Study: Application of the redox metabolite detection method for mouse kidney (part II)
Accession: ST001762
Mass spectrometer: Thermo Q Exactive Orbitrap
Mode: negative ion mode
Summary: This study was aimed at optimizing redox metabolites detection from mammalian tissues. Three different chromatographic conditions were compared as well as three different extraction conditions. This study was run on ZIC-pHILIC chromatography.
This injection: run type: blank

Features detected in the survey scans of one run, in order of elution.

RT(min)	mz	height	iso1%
0.11	180.989	3.1e4	-
0.11	142.051	3.0e4	-
0.11	249.171	2.8e4	-
0.11	167.071	2.7e4	-
0.15	94.977	5.7e4	-
0.15	139.040	3.1e4	-
0.15	173.118	2.9e4	-
0.20	126.020	3.8e4	-
0.23	170.119	2.9e4	-
0.23	155.035	2.9e4	-
0.23	225.150	2.8e4	-
0.23	123.056	2.5e4	-
0.25	133.014	3.9e4	-
0.25	125.900	3.5e4	-
0.25	188.093	3.4e4	-
0.25	161.046	3.3e4	-
0.25	153.092	2.8e4	-
0.25	380.863	2.6e4	-
0.28	133.945	3.4e4	-
0.28	193.123	3.2e4	-
0.28	178.095	2.5e4	-
0.30	168.050	2.9e4	-
0.30	249.171	2.9e4	-
0.30	358.881	2.9e4	-
0.30	348.883	2.8e4	-
0.30	153.056	2.6e4	-
0.30	174.955	2.5e4	-
0.30	277.931	2.4e4	-
0.33	219.940	3.9e4	-
0.33	206.163	3.3e4	-
0.33	431.030	3.3e4	-
0.33	184.961	2.9e4	-
0.33	139.015	2.7e4	-
0.33	262.145	2.7e4	-
0.33	128.997	2.6e4	-
0.35	402.888	4.2e4	-
0.35	170.997	3.5e4	-
0.35	97.029	3.4e4	-
0.38	112.004	4.5e4	-
0.38	162.982	3.4e4	-
0.38	116.035	3.1e4	-
0.38	295.138	2.8e4	-
0.38	123.045	2.7e4	-
0.38	262.907	2.6e4	-
0.38	170.010	2.5e4	-
0.40	235.953	4.3e4	-
0.40	105.056	3.4e4	-
0.40	227.129	2.8e4	-
0.43	128.010	3.3e4	-
0.43	197.958	2.9e4	-
0.43	153.997	2.7e4	-
0.45	200.998	4.3e4	-
0.45	182.931	3.6e4	-
0.45	361.888	2.8e4	-
0.45	186.115	2.5e4	-
0.48	232.925	5.3e4	-
0.48	207.012	3.7e4	-
0.48	265.163	3.0e4	-
0.48	236.174	2.7e4	-
0.48	251.096	2.5e4	-
0.50	107.050	4.2e4	-
0.50	194.940	3.2e4	-
0.50	300.911	2.7e4	-
0.50	159.973	2.7e4	-
0.50	139.015	2.7e4	-
0.50	318.848	2.6e4	-
0.53	94.984	5.4e4	-
0.53	118.927	3.1e4	-
0.53	161.009	3.1e4	-
0.53	235.134	2.5e4	-
0.55	128.997	4.0e4	-
0.55	159.103	3.2e4	-
0.55	139.076	3.1e4	-
0.55	269.212	2.7e4	-
0.55	169.051	2.6e4	-
0.55	138.988	2.6e4	-
0.55	140.035	2.6e4	-
0.55	180.034	2.4e4	-
0.58	194.988	3.8e4	-
0.58	145.087	3.7e4	-
0.58	121.041	3.2e4	-
0.58	173.082	3.0e4	-
0.58	178.095	2.9e4	-
0.58	242.176	2.8e4	-
0.58	260.918	2.8e4	-
0.58	93.018	2.6e4	-
0.58	425.864	2.6e4	-
0.60	169.123	4.3e4	-
0.60	118.918	3.8e4	-
0.60	105.056	3.1e4	-
0.60	78.967	3.1e4	-
0.60	151.076	2.8e4	-
0.60	139.999	2.4e4	-
0.63	192.103	2.8e4	-
0.63	97.041	2.6e4	-
0.63	138.911	2.6e4	-
0.65	194.082	3.9e4	-
0.65	201.113	3.9e4	-
0.65	96.009	3.5e4	-
0.65	123.056	3.0e4	-
0.65	311.296	2.8e4	-
0.65	262.153	2.5e4	-
0.68	137.967	4.7e4	-
0.68	125.900	3.2e4	-
0.68	105.989	2.9e4	-
0.68	153.092	2.6e4	-
0.70	262.907	2.9e4	-
0.70	305.212	2.7e4	-
0.70	482.349	2.5e4	-
0.73	302.928	2.7e4	-
0.75	94.977	5.3e4	-
0.75	416.842	4.0e4	-
0.75	173.118	3.4e4	-
0.75	196.011	3.2e4	-
0.75	227.129	3.0e4	-
0.75	168.050	2.5e4	-
0.75	190.949	2.5e4	-
0.78	113.036	2.9e4	-
0.80	226.181	3.3e4	-
0.80	251.165	2.9e4	-
0.80	260.129	2.9e4	-
0.80	265.164	2.8e4	-
0.80	298.047	2.7e4	-
0.80	197.155	2.6e4	-
0.83	100.961	5.8e4	-
0.83	94.977	5.5e4	-
0.83	94.984	5.0e4	-
0.83	87.020	3.1e4	-
0.83	424.870	3.0e4	-
0.83	219.940	2.8e4	-
0.85	211.134	3.6e4	-
0.85	116.035	3.4e4	-
0.85	169.992	3.1e4	-
0.85	236.125	2.7e4	-
0.85	193.123	2.5e4	-
0.85	167.108	2.5e4	-
0.88	145.014	3.3e4	-
0.88	123.009	3.2e4	-
0.88	180.989	3.0e4	-
0.88	361.888	2.9e4	-
0.88	126.092	2.9e4	-
0.88	100.040	2.9e4	-
0.88	242.176	2.7e4	-
0.90	125.024	3.0e4	-
0.90	431.031	2.8e4	-
0.90	267.160	2.6e4	-
0.93	133.066	3.1e4	-
0.93	149.061	2.9e4	-
0.95	173.082	4.1e4	-
0.95	199.134	2.7e4	-
0.95	126.020	2.6e4	-
0.95	93.019	2.5e4	-
0.98	107.050	3.6e4	-
0.98	213.143	3.6e4	-
0.98	163.077	3.1e4	-
1.00	380.906	3.6e4	-
1.00	143.916	3.5e4	-
1.00	170.119	3.3e4	-
1.00	180.034	3.3e4	-
1.00	74.025	3.2e4	-
1.00	139.040	2.8e4	-
1.00	133.014	2.6e4	-
1.03	187.098	4.5e4	-
1.03	125.061	3.4e4	-
1.03	234.150	3.3e4	-
1.03	196.011	3.1e4	-
1.05	173.958	4.4e4	-
1.05	260.880	3.3e4	-
1.08	236.870	5.7e4	-
1.08	130.993	2.7e4	-
1.08	194.869	2.6e4	-
1.10	133.066	2.6e4	-
1.13	206.047	4.0e4	-
1.13	398.873	3.6e4	-
1.13	220.887	3.6e4	-
1.13	126.020	3.6e4	-
1.13	283.256	3.3e4	-
1.13	201.113	3.2e4	-
1.13	259.932	2.7e4	-
1.13	341.197	2.4e4	-
1.15	112.004	3.6e4	-
1.15	337.206	3.6e4	-
1.15	178.095	3.4e4	-
1.18	125.900	5.3e4	-
1.18	188.093	4.5e4	-
1.18	161.009	3.6e4	-
1.18	221.082	3.2e4	-
1.18	302.928	2.8e4	-
1.20	116.080	4.5e4	-
1.20	380.906	3.3e4	-
1.20	116.035	2.9e4	-
1.20	182.931	2.8e4	-
1.20	166.041	2.7e4	-
1.20	153.997	2.6e4	-
1.20	277.145	2.4e4	-
1.23	159.103	3.5e4	-
1.23	126.092	2.9e4	-
1.23	190.949	2.6e4	-
1.25	106.041	5.3e4	-
1.25	137.967	4.1e4	-
1.25	275.935	3.8e4	-
1.25	310.902	3.4e4	-
1.25	313.165	3.3e4	-
1.25	236.096	3.3e4	-
1.25	168.050	3.1e4	-
1.25	123.056	2.8e4	-
1.25	460.848	2.7e4	-
1.25	252.073	2.7e4	-
1.25	133.014	2.4e4	-
1.25	295.138	2.4e4	-
1.28	94.977	5.5e4	-
1.28	141.092	5.0e4	-
1.28	75.045	5.0e4	-
1.28	194.940	3.9e4	-
1.28	97.030	3.2e4	-
1.28	196.011	2.9e4	-
1.30	170.119	4.0e4	-
1.30	465.305	2.4e4	-
1.33	94.984	5.7e4	-
1.33	103.040	4.2e4	-
1.33	170.997	3.9e4	-
1.33	213.143	3.3e4	-
1.33	130.993	3.3e4	-
1.33	424.870	3.2e4	-
1.35	367.358	4.7e4	-
1.35	150.002	3.7e4	-
1.35	174.955	2.6e4	-
1.38	77.970	3.7e4	-
1.38	194.869	3.2e4	-
1.38	194.989	2.7e4	-
1.38	322.893	2.5e4	-
1.38	112.015	2.4e4	-
1.40	348.883	3.5e4	-
1.40	169.992	3.2e4	-
1.40	199.134	3.2e4	-
1.40	207.012	2.9e4	-
1.40	78.967	2.6e4	-
1.43	311.295	3.9e4	-
1.43	116.035	3.5e4	-
1.43	170.119	3.1e4	-
1.43	225.149	2.8e4	-
1.43	262.153	2.7e4	-
1.45	125.900	3.4e4	-
1.45	86.025	3.0e4	-
1.48	358.881	3.5e4	-
1.48	167.071	3.1e4	-
1.48	161.009	2.9e4	-
1.48	227.129	2.7e4	-
1.48	277.931	2.5e4	-
1.50	187.098	3.8e4	-
1.50	126.092	3.1e4	-
1.50	249.171	2.6e4	-
1.50	355.188	2.6e4	-
1.50	134.973	2.5e4	-
1.50	163.040	2.4e4	-
1.50	87.020	2.4e4	-
1.53	194.082	4.0e4	-
1.53	170.028	3.7e4	-
1.53	211.134	3.5e4	-
1.53	151.077	3.4e4	-
1.53	158.893	3.1e4	-
1.53	139.040	2.9e4	-
1.53	464.862	2.6e4	-
1.53	169.135	2.5e4	-
1.53	240.144	2.5e4	-
1.55	91.040	5.1e4	-
1.55	123.009	3.6e4	-
1.55	116.080	3.5e4	-
1.55	277.145	3.3e4	-
1.55	133.066	3.2e4	-
1.55	250.948	3.0e4	-
1.55	235.181	2.8e4	-
1.58	159.066	4.5e4	-
1.58	188.952	3.8e4	-
1.58	152.035	3.1e4	-
1.58	78.967	2.8e4	-
1.58	268.236	2.4e4	-
1.60	502.847	2.7e4	-
1.60	222.915	5.0e4	-
1.60	398.873	3.7e4	-
1.60	219.940	3.0e4	-
1.60	201.113	2.9e4	-
1.60	260.129	2.9e4	-
1.63	213.143	3.7e4	-
1.63	93.019	3.2e4	-
1.63	141.019	2.8e4	-
1.65	206.047	4.3e4	-
1.65	196.011	4.1e4	-
1.65	188.093	3.7e4	-
1.65	159.973	3.4e4	-
1.65	239.129	3.4e4	-
1.65	182.931	3.4e4	-
1.65	151.077	3.1e4	-
1.65	464.991	2.9e4	-
1.65	199.134	2.9e4	-
1.65	460.848	2.8e4	-
1.65	130.993	2.7e4	-
1.68	128.997	4.9e4	-
1.68	156.952	3.8e4	-
1.68	77.970	3.7e4	-
1.68	166.015	3.6e4	-
1.68	139.938	3.3e4	-
1.68	161.009	3.0e4	-
1.68	460.331	3.0e4	-
1.73	93.019	2.7e4	-
1.75	281.903	2.6e4	-
1.75	192.103	2.4e4	-
1.78	125.900	4.0e4	-
1.78	180.034	3.7e4	-
1.78	168.050	3.1e4	-
1.78	126.092	2.9e4	-
1.78	201.113	2.8e4	-
1.78	163.077	2.4e4	-
1.80	110.025	5.5e4	-
1.80	94.984	5.0e4	-
1.80	101.981	2.7e4	-
1.80	123.056	2.5e4	-
1.83	257.239	4.2e4	-
1.83	139.938	3.2e4	-
1.83	117.929	2.9e4	-
1.83	300.911	2.6e4	-
1.83	465.305	2.4e4	-
1.85	109.041	4.9e4	-
1.85	149.061	2.8e4	-
1.85	167.038	2.5e4	-
1.88	107.050	3.6e4	-
1.88	313.931	3.0e4	-
1.88	234.932	2.9e4	-
1.88	180.989	2.7e4	-
1.88	170.119	2.7e4	-
1.88	178.095	2.7e4	-
1.88	134.973	2.5e4	-
1.90	211.134	5.0e4	-
1.90	442.835	4.8e4	-
1.90	125.900	4.7e4	-
1.90	236.105	4.7e4	-
1.90	298.130	4.0e4	-
1.90	359.892	3.9e4	-
1.90	194.869	3.5e4	-
1.90	239.871	3.3e4	-
1.90	166.015	3.1e4	-
1.90	224.166	2.9e4	-
1.90	326.852	2.8e4	-
1.90	236.871	2.5e4	-
1.90	105.056	2.4e4	-
1.93	327.180	4.3e4	-
1.93	454.318	3.8e4	-
1.93	156.895	3.2e4	-
1.93	249.171	2.9e4	-
1.93	153.092	2.6e4	-
1.93	145.087	2.5e4	-
1.95	262.907	3.6e4	-
1.95	236.096	3.5e4	-
1.95	235.134	3.5e4	-
1.95	353.201	3.4e4	-
1.95	219.940	3.1e4	-
1.95	196.011	2.7e4	-
1.95	262.145	2.6e4	-
1.95	248.080	2.5e4	-
1.95	112.040	2.4e4	-
1.95	152.035	2.4e4	-
1.98	275.935	3.3e4	-
1.98	160.970	2.7e4	-
1.98	321.211	2.5e4	-
2.00	269.139	2.4e4	-
2.00	199.134	3.9e4	-
2.00	195.906	3.7e4	-
2.00	283.256	3.0e4	-
2.00	381.375	2.5e4	-
2.03	191.020	4.2e4	-
2.03	240.059	3.9e4	-
2.03	299.027	3.6e4	-
2.03	152.043	3.6e4	-
2.03	226.181	3.1e4	-
2.03	380.863	3.0e4	-
2.03	241.056	2.9e4	-
2.03	239.871	2.5e4	-
2.03	116.035	2.5e4	-
2.05	524.829	3.7e4	-
2.05	213.150	3.7e4	-
2.05	225.150	3.0e4	-
2.05	112.015	3.0e4	-
2.05	250.153	2.9e4	-
2.05	298.884	2.6e4	-
2.05	366.940	2.4e4	-
2.08	168.050	4.6e4	-
2.08	253.145	4.0e4	-
2.08	239.129	3.9e4	-
2.08	402.888	3.7e4	-
2.08	380.906	3.5e4	-
2.08	234.158	3.4e4	-
2.08	125.024	2.6e4	-
2.08	92.025	2.6e4	-
2.08	96.009	2.6e4	-
2.08	242.873	2.4e4	-
2.10	236.870	3.5e4	-
2.10	159.894	3.3e4	-
2.10	149.010	3.2e4	-
2.10	348.883	3.1e4	-
2.10	230.155	2.7e4	-
